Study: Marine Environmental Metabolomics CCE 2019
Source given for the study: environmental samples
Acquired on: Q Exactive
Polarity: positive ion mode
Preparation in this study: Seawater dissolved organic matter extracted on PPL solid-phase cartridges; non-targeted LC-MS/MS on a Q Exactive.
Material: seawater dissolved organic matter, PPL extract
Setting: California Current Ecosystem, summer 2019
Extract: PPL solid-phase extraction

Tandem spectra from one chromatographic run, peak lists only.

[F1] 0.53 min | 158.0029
m/z 78.998: 209
m/z 97.008: 580
m/z 106.992: 882
m/z 125.003: 999

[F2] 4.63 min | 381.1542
m/z 109.065: 308
m/z 145.101: 319
m/z 157.101: 356
m/z 171.117: 385
m/z 173.096: 447
m/z 175.075: 326
m/z 185.096: 344
m/z 201.091: 446
m/z 203.106: 347
m/z 211.112: 428
m/z 213.127: 309
m/z 215.107: 592
m/z 229.085: 326
m/z 229.122: 596
m/z 239.107: 323
m/z 243.100: 408
m/z 253.123: 329
m/z 257.116: 660
m/z 261.113: 345
m/z 271.134: 563
m/z 275.128: 503
m/z 285.113: 507
m/z 289.110: 333
m/z 289.144: 449
m/z 299.128: 587
m/z 303.126: 502
m/z 317.140: 773
m/z 321.140: 353
m/z 327.123: 319
m/z 331.124: 371
m/z 335.151: 531
m/z 345.135: 672
m/z 346.133: 415
m/z 349.139: 776
m/z 363.147: 999
m/z 364.140: 805

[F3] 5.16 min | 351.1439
m/z 119.086: 217
m/z 143.086: 189
m/z 145.101: 238
m/z 157.101: 303
m/z 159.081: 212
m/z 159.117: 224
m/z 171.117: 259
m/z 173.096: 253
m/z 185.096: 255
m/z 187.112: 225
m/z 189.091: 192
m/z 199.112: 255
m/z 203.106: 261
m/z 213.091: 260
m/z 213.127: 235
m/z 217.122: 227
m/z 227.107: 354
m/z 231.100: 252
m/z 241.123: 354
m/z 243.138: 219
m/z 245.117: 364
m/z 255.100: 211
m/z 259.134: 300
m/z 269.118: 245
m/z 273.114: 332
m/z 287.129: 424
m/z 287.165: 217
m/z 291.128: 273
m/z 305.140: 384
m/z 315.124: 286
m/z 315.161: 228
m/z 319.127: 305
m/z 333.136: 544
m/z 333.175: 291
m/z 334.166: 201
m/z 351.148: 999

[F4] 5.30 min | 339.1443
m/z 119.086: 450
m/z 133.101: 419
m/z 135.081: 389
m/z 145.101: 639
m/z 157.101: 429
m/z 159.081: 395
m/z 159.117: 512
m/z 163.075: 385
m/z 171.117: 431
m/z 173.096: 630
m/z 177.091: 370
m/z 187.076: 370
m/z 187.112: 649
m/z 189.091: 394
m/z 191.107: 547
m/z 201.091: 627
m/z 203.107: 375
m/z 205.122: 407
m/z 215.107: 874
m/z 219.101: 482
m/z 229.122: 576
m/z 233.117: 781
m/z 243.102: 618
m/z 247.132: 508
m/z 257.118: 563
m/z 261.111: 749
m/z 275.128: 854
m/z 279.125: 497
m/z 293.139: 684
m/z 303.123: 771
m/z 303.159: 509
m/z 307.127: 454
m/z 321.135: 999
m/z 322.133: 431
m/z 322.169: 371
m/z 339.141: 783

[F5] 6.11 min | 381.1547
m/z 145.101: 507
m/z 157.101: 719
m/z 161.096: 520
m/z 171.117: 677
m/z 173.096: 702
m/z 187.112: 538
m/z 201.091: 642
m/z 213.128: 503
m/z 215.107: 888
m/z 229.123: 722
m/z 243.101: 720
m/z 243.139: 564
m/z 257.117: 899
m/z 257.154: 508
m/z 271.133: 509
m/z 275.128: 553
m/z 285.113: 628
m/z 285.149: 544
m/z 289.144: 520
m/z 299.128: 540
m/z 299.164: 648
m/z 303.123: 999
m/z 303.159: 558
m/z 317.139: 765
m/z 317.175: 567
m/z 321.134: 522
m/z 331.118: 544
m/z 335.150: 541
m/z 345.133: 538
m/z 345.170: 611
m/z 346.172: 575
m/z 349.248: 946
m/z 363.144: 922
m/z 363.182: 666
m/z 364.140: 568
m/z 364.186: 546

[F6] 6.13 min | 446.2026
m/z 95.050: 370
m/z 109.065: 394
m/z 119.086: 340
m/z 167.071: 347
m/z 173.096: 334
m/z 189.091: 393
m/z 215.107: 336
m/z 217.086: 328
m/z 217.122: 333
m/z 231.102: 414
m/z 245.118: 449
m/z 259.097: 503
m/z 273.112: 596
m/z 277.108: 379
m/z 287.128: 443
m/z 291.123: 538
m/z 301.108: 622
m/z 305.139: 567
m/z 315.123: 427
m/z 319.118: 607
m/z 333.134: 865
m/z 337.129: 492
m/z 347.112: 343
m/z 351.144: 999
m/z 361.128: 566
m/z 365.122: 390
m/z 365.161: 626
m/z 369.157: 395
m/z 375.141: 350
m/z 379.139: 980
m/z 383.175: 457
m/z 393.151: 671
m/z 397.151: 731
m/z 411.165: 879
m/z 429.182: 335
m/z 446.199: 693

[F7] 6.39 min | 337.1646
m/z 109.065: 344
m/z 119.086: 375
m/z 145.101: 520
m/z 147.081: 318
m/z 157.101: 446
m/z 159.080: 318
m/z 159.117: 390
m/z 171.117: 480
m/z 173.096: 355
m/z 185.096: 334
m/z 185.133: 357
m/z 187.112: 351
m/z 189.091: 351
m/z 199.112: 408
m/z 203.107: 420
m/z 213.127: 519
m/z 215.107: 320
m/z 217.086: 457
m/z 217.122: 483
m/z 227.107: 334
m/z 227.143: 334
m/z 231.077: 376
m/z 231.102: 549
m/z 231.138: 561
m/z 241.123: 416
m/z 245.117: 394
m/z 245.154: 455
m/z 259.095: 320
m/z 259.133: 732
m/z 273.149: 738
m/z 277.108: 345
m/z 277.145: 339
m/z 291.123: 428
m/z 291.159: 534
m/z 301.143: 533
m/z 319.154: 999

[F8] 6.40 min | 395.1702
m/z 107.086: 402
m/z 109.065: 417
m/z 145.101: 385
m/z 147.081: 400
m/z 157.101: 376
m/z 173.096: 404
m/z 183.117: 405
m/z 187.112: 434
m/z 201.091: 426
m/z 203.107: 379
m/z 211.112: 419
m/z 215.107: 559
m/z 225.128: 488
m/z 229.123: 536
m/z 243.138: 528
m/z 253.123: 386
m/z 257.117: 647
m/z 271.133: 742
m/z 275.128: 409
m/z 285.116: 387
m/z 285.147: 431
m/z 289.144: 387
m/z 299.128: 691
m/z 303.160: 377
m/z 313.144: 488
m/z 317.139: 689
m/z 331.154: 712
m/z 335.150: 417
m/z 345.134: 423
m/z 349.165: 394
m/z 359.148: 451
m/z 360.151: 375
m/z 363.145: 468
m/z 377.159: 716
m/z 378.158: 514
m/z 395.169: 999

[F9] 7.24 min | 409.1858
m/z 95.050: 481
m/z 105.071: 471
m/z 107.086: 469
m/z 109.065: 520
m/z 119.086: 664
m/z 123.081: 467
m/z 145.102: 491
m/z 157.101: 565
m/z 161.096: 497
m/z 169.101: 469
m/z 171.117: 459
m/z 173.096: 631
m/z 185.097: 457
m/z 187.113: 481
m/z 201.091: 468
m/z 211.113: 470
m/z 215.107: 472
m/z 225.128: 475
m/z 229.122: 666
m/z 243.101: 484
m/z 243.138: 644
m/z 253.124: 611
m/z 257.117: 536
m/z 257.153: 452
m/z 271.133: 844
m/z 285.149: 651
m/z 299.128: 672
m/z 313.144: 774
m/z 317.139: 481
m/z 331.118: 455
m/z 331.154: 999
m/z 359.149: 637
m/z 373.164: 526
m/z 374.164: 467
m/z 391.174: 838
m/z 392.176: 631

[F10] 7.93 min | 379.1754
m/z 105.070: 372
m/z 107.086: 423
m/z 119.086: 554
m/z 145.101: 419
m/z 149.060: 371
m/z 157.101: 536
m/z 159.117: 374
m/z 171.117: 455
m/z 173.096: 390
m/z 185.133: 380
m/z 199.112: 511
m/z 203.107: 399
m/z 205.122: 435
m/z 213.128: 506
m/z 217.122: 461
m/z 227.108: 480
m/z 229.122: 395
m/z 241.123: 748
m/z 245.116: 417
m/z 255.139: 591
m/z 259.133: 629
m/z 269.118: 757
m/z 273.149: 469
m/z 283.133: 496
m/z 287.128: 587
m/z 287.165: 424
m/z 301.144: 865
m/z 315.160: 404
m/z 319.154: 517
m/z 329.138: 544
m/z 329.176: 374
m/z 347.149: 627
m/z 361.164: 649
m/z 361.202: 404
m/z 362.167: 486
m/z 379.174: 999

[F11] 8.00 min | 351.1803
m/z 95.086: 466
m/z 107.086: 490
m/z 119.086: 573
m/z 121.101: 470
m/z 133.101: 554
m/z 143.086: 481
m/z 145.102: 453
m/z 157.101: 580
m/z 159.117: 556
m/z 171.117: 580
m/z 185.097: 482
m/z 185.133: 558
m/z 189.091: 438
m/z 199.112: 473
m/z 203.107: 468
m/z 213.092: 520
m/z 213.127: 657
m/z 217.122: 503
m/z 227.143: 506
m/z 231.102: 580
m/z 231.138: 607
m/z 241.122: 464
m/z 245.117: 455
m/z 245.154: 629
m/z 255.138: 565
m/z 259.132: 540
m/z 273.149: 958
m/z 287.165: 701
m/z 291.159: 576
m/z 301.144: 690
m/z 305.175: 425
m/z 315.159: 544
m/z 319.155: 589
m/z 333.169: 999
m/z 334.172: 506
m/z 351.179: 913

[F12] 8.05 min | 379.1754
m/z 107.086: 384
m/z 119.086: 428
m/z 133.101: 367
m/z 145.101: 421
m/z 157.101: 397
m/z 159.116: 365
m/z 171.117: 479
m/z 173.096: 425
m/z 185.097: 429
m/z 187.112: 369
m/z 189.091: 356
m/z 199.112: 494
m/z 203.107: 386
m/z 213.128: 482
m/z 217.123: 354
m/z 227.108: 440
m/z 231.138: 462
m/z 241.122: 620
m/z 255.138: 489
m/z 259.133: 500
m/z 269.117: 398
m/z 269.154: 407
m/z 273.149: 421
m/z 283.137: 381
m/z 283.167: 437
m/z 287.128: 433
m/z 301.144: 699
m/z 301.180: 479
m/z 315.159: 410
m/z 319.154: 463
m/z 329.138: 462
m/z 343.191: 351
m/z 347.148: 542
m/z 361.163: 439
m/z 361.204: 484
m/z 379.174: 999

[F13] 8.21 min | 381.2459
m/z 79.055: 124
m/z 81.071: 158
m/z 91.055: 90
m/z 93.070: 188
m/z 95.050: 79
m/z 95.086: 144
m/z 97.065: 78
m/z 105.070: 138
m/z 107.086: 155
m/z 109.065: 99
m/z 119.086: 135
m/z 121.065: 110
m/z 121.101: 159
m/z 123.081: 92
m/z 131.086: 110
m/z 133.101: 118
m/z 145.101: 104
m/z 147.080: 102
m/z 157.101: 95
m/z 159.117: 108
m/z 161.097: 87
m/z 171.117: 102
m/z 173.096: 78
m/z 177.127: 126
m/z 205.159: 84
m/z 225.128: 81
m/z 229.122: 83
m/z 243.138: 111
m/z 271.133: 88
m/z 285.149: 83
m/z 303.159: 106
m/z 318.178: 92
m/z 331.154: 104
m/z 346.173: 138
m/z 364.184: 128
m/z 381.246: 999

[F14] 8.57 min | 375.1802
m/z 81.071: 212
m/z 93.070: 192
m/z 95.086: 263
m/z 105.070: 214
m/z 107.086: 274
m/z 109.065: 186
m/z 119.086: 251
m/z 121.102: 203
m/z 135.081: 225
m/z 145.101: 209
m/z 159.081: 258
m/z 159.116: 189
m/z 161.096: 223
m/z 171.117: 235
m/z 173.096: 207
m/z 183.117: 209
m/z 185.133: 178
m/z 187.112: 200
m/z 195.117: 195
m/z 209.133: 257
m/z 211.112: 187
m/z 227.107: 236
m/z 237.128: 215
m/z 241.123: 214
m/z 251.145: 201
m/z 255.139: 255
m/z 269.154: 266
m/z 279.138: 195
m/z 283.134: 202
m/z 297.148: 382
m/z 315.159: 357
m/z 329.174: 197
m/z 343.154: 313
m/z 357.167: 352
m/z 357.206: 263
m/z 375.179: 999

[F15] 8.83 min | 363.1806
m/z 95.086: 341
m/z 107.086: 396
m/z 119.086: 439
m/z 123.081: 278
m/z 133.102: 312
m/z 137.097: 312
m/z 145.101: 411
m/z 157.101: 351
m/z 159.117: 332
m/z 161.096: 308
m/z 171.117: 421
m/z 173.096: 350
m/z 183.117: 340
m/z 185.132: 281
m/z 187.112: 297
m/z 197.133: 335
m/z 211.112: 336
m/z 215.107: 375
m/z 225.128: 437
m/z 229.122: 404
m/z 239.143: 320
m/z 243.139: 367
m/z 253.123: 319
m/z 257.154: 400
m/z 267.138: 370
m/z 271.133: 368
m/z 271.168: 300
m/z 285.149: 689
m/z 299.164: 344
m/z 303.160: 459
m/z 313.144: 448
m/z 317.175: 402
m/z 331.154: 450
m/z 345.169: 518
m/z 345.206: 370
m/z 363.179: 999

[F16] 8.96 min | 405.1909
m/z 93.070: 263
m/z 95.050: 241
m/z 95.086: 191
m/z 105.070: 237
m/z 107.086: 247
m/z 109.065: 254
m/z 109.102: 250
m/z 119.086: 317
m/z 121.101: 223
m/z 133.102: 271
m/z 137.096: 227
m/z 143.086: 189
m/z 145.101: 279
m/z 157.101: 252
m/z 159.081: 215
m/z 159.117: 188
m/z 161.097: 245
m/z 171.117: 226
m/z 173.097: 194
m/z 183.117: 208
m/z 197.133: 192
m/z 253.123: 216
m/z 257.154: 190
m/z 267.138: 319
m/z 281.154: 212
m/z 285.149: 250
m/z 295.133: 204
m/z 309.185: 200
m/z 313.143: 254
m/z 327.160: 240
m/z 327.190: 222
m/z 369.207: 204
m/z 373.164: 310
m/z 387.175: 223
m/z 387.222: 272
m/z 405.188: 999

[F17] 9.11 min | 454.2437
m/z 81.071: 460
m/z 93.071: 461
m/z 95.086: 370
m/z 107.086: 494
m/z 115.076: 538
m/z 119.086: 552
m/z 133.101: 410
m/z 149.096: 350
m/z 159.081: 347
m/z 161.096: 360
m/z 173.096: 375
m/z 184.073: 422
m/z 187.112: 361
m/z 215.108: 385
m/z 243.139: 349
m/z 267.138: 456
m/z 271.132: 390
m/z 281.154: 391
m/z 299.129: 353
m/z 299.164: 535
m/z 309.149: 381
m/z 313.180: 355
m/z 327.159: 670
m/z 341.175: 526
m/z 345.133: 394
m/z 345.171: 582
m/z 359.147: 410
m/z 359.186: 770
m/z 373.164: 422
m/z 377.198: 384
m/z 387.180: 654
m/z 405.151: 529
m/z 405.196: 999
m/z 419.207: 778
m/z 436.272: 643
m/z 437.228: 433

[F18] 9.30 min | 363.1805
m/z 81.070: 376
m/z 93.070: 338
m/z 95.086: 457
m/z 107.086: 406
m/z 109.065: 385
m/z 119.086: 410
m/z 121.102: 325
m/z 133.101: 373
m/z 135.081: 312
m/z 145.101: 339
m/z 147.080: 344
m/z 149.096: 369
m/z 157.102: 466
m/z 161.096: 328
m/z 169.101: 317
m/z 171.117: 433
m/z 183.117: 391
m/z 187.112: 363
m/z 197.132: 378
m/z 199.112: 311
m/z 211.112: 406
m/z 215.107: 443
m/z 225.128: 543
m/z 229.122: 357
m/z 243.138: 556
m/z 253.123: 402
m/z 271.133: 446
m/z 285.149: 567
m/z 285.185: 316
m/z 303.159: 507
m/z 313.143: 349
m/z 313.180: 313
m/z 331.155: 506
m/z 345.170: 481
m/z 345.207: 346
m/z 363.177: 999

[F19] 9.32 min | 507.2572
m/z 81.071: 106
m/z 93.071: 119
m/z 95.050: 112
m/z 95.086: 141
m/z 97.065: 88
m/z 105.071: 101
m/z 107.086: 130
m/z 109.065: 113
m/z 109.102: 136
m/z 111.081: 75
m/z 119.086: 122
m/z 121.065: 78
m/z 121.102: 105
m/z 123.081: 114
m/z 133.102: 111
m/z 135.081: 66
m/z 137.096: 72
m/z 145.064: 67
m/z 145.101: 104
m/z 147.081: 84
m/z 147.117: 105
m/z 149.097: 83
m/z 151.076: 84
m/z 157.101: 87
m/z 159.081: 79
m/z 159.117: 115
m/z 161.096: 109
m/z 163.075: 75
m/z 163.112: 85
m/z 171.117: 85
m/z 173.096: 106
m/z 175.111: 74
m/z 185.132: 67
m/z 203.108: 80
m/z 213.128: 69
m/z 507.262: 999

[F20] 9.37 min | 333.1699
m/z 81.071: 344
m/z 93.070: 328
m/z 95.050: 300
m/z 95.086: 353
m/z 105.070: 282
m/z 107.086: 400
m/z 109.065: 328
m/z 119.086: 403
m/z 121.101: 353
m/z 133.101: 338
m/z 145.101: 381
m/z 147.081: 292
m/z 157.101: 408
m/z 159.117: 440
m/z 171.117: 421
m/z 173.096: 302
m/z 185.132: 467
m/z 199.112: 381
m/z 213.128: 550
m/z 217.123: 283
m/z 227.143: 310
m/z 231.138: 304
m/z 241.122: 403
m/z 255.138: 482
m/z 259.132: 334
m/z 269.190: 300
m/z 273.112: 289
m/z 273.149: 527
m/z 273.185: 295
m/z 287.164: 318
m/z 287.201: 417
m/z 297.186: 282
m/z 301.144: 470
m/z 315.159: 380
m/z 315.196: 664
m/z 333.169: 999

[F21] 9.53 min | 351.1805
m/z 81.070: 686
m/z 83.050: 917
m/z 93.070: 684
m/z 95.086: 745
m/z 107.086: 921
m/z 109.065: 619
m/z 119.086: 999
m/z 121.102: 667
m/z 131.086: 607
m/z 133.101: 667
m/z 135.081: 558
m/z 143.086: 595
m/z 145.101: 699
m/z 149.096: 961
m/z 157.101: 741
m/z 159.117: 809
m/z 161.096: 649
m/z 161.133: 615
m/z 167.071: 804
m/z 171.117: 774
m/z 173.096: 614
m/z 177.091: 573
m/z 185.132: 804
m/z 199.112: 708
m/z 213.128: 888
m/z 217.122: 609
m/z 219.101: 569
m/z 231.138: 832
m/z 241.123: 761
m/z 245.154: 645
m/z 251.127: 852
m/z 259.132: 725
m/z 273.149: 854
m/z 291.160: 621
m/z 301.144: 725
m/z 319.154: 794

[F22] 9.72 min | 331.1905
m/z 81.071: 456
m/z 84.081: 374
m/z 91.055: 184
m/z 93.071: 186
m/z 95.086: 319
m/z 98.097: 204
m/z 105.070: 281
m/z 107.086: 254
m/z 119.086: 342
m/z 131.086: 229
m/z 133.101: 264
m/z 143.086: 223
m/z 145.101: 243
m/z 147.117: 199
m/z 157.101: 308
m/z 159.117: 269
m/z 161.096: 181
m/z 169.101: 192
m/z 171.117: 249
m/z 173.096: 209
m/z 175.112: 187
m/z 183.117: 234
m/z 197.133: 230
m/z 211.112: 236
m/z 225.128: 227
m/z 229.123: 199
m/z 239.142: 209
m/z 253.159: 235
m/z 257.154: 190
m/z 271.134: 334
m/z 271.169: 436
m/z 285.185: 410
m/z 299.131: 234
m/z 299.165: 256
m/z 313.180: 553
m/z 331.191: 999

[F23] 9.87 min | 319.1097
m/z 81.071: 381
m/z 93.070: 471
m/z 95.086: 471
m/z 107.086: 498
m/z 109.065: 377
m/z 109.102: 402
m/z 119.086: 406
m/z 121.065: 476
m/z 121.102: 431
m/z 133.101: 364
m/z 135.081: 999
m/z 145.101: 524
m/z 153.091: 422
m/z 157.101: 495
m/z 159.117: 429
m/z 161.096: 371
m/z 163.076: 368
m/z 165.010: 422
m/z 171.117: 528
m/z 173.133: 367
m/z 181.086: 511
m/z 185.133: 406
m/z 199.112: 421
m/z 199.148: 425
m/z 213.127: 396
m/z 227.107: 457
m/z 227.142: 361
m/z 231.138: 361
m/z 241.159: 599
m/z 245.154: 426
m/z 259.134: 642
m/z 259.170: 791
m/z 273.186: 483
m/z 287.165: 540
m/z 301.181: 712
m/z 301.217: 388

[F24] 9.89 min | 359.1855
m/z 81.071: 358
m/z 93.070: 320
m/z 95.086: 384
m/z 107.086: 594
m/z 109.065: 453
m/z 119.086: 439
m/z 131.086: 323
m/z 133.101: 531
m/z 135.081: 485
m/z 145.101: 400
m/z 157.101: 366
m/z 159.117: 337
m/z 161.096: 412
m/z 164.107: 328
m/z 171.117: 412
m/z 183.117: 382
m/z 195.117: 312
m/z 199.112: 579
m/z 211.112: 341
m/z 211.148: 311
m/z 225.128: 441
m/z 239.144: 395
m/z 241.122: 562
m/z 253.123: 560
m/z 255.138: 391
m/z 267.138: 528
m/z 267.172: 342
m/z 271.169: 318
m/z 281.154: 544
m/z 285.149: 436
m/z 295.133: 370
m/z 299.165: 596
m/z 327.159: 654
m/z 341.175: 605
m/z 341.212: 311
m/z 359.184: 999

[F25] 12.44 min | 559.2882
m/z 170.010: 56
m/z 295.337: 49
m/z 439.338: 111
m/z 559.289: 999

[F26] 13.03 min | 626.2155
m/z 91.058: 509
m/z 149.045: 62
m/z 167.056: 106
m/z 223.064: 441
m/z 225.043: 330
m/z 227.023: 54
m/z 268.978: 116
m/z 281.051: 133
m/z 283.030: 73
m/z 285.010: 518
m/z 297.083: 74
m/z 299.062: 598
m/z 303.021: 77
m/z 342.998: 45
m/z 355.070: 999
m/z 359.028: 369
m/z 371.101: 235
m/z 373.083: 112
m/z 429.090: 142
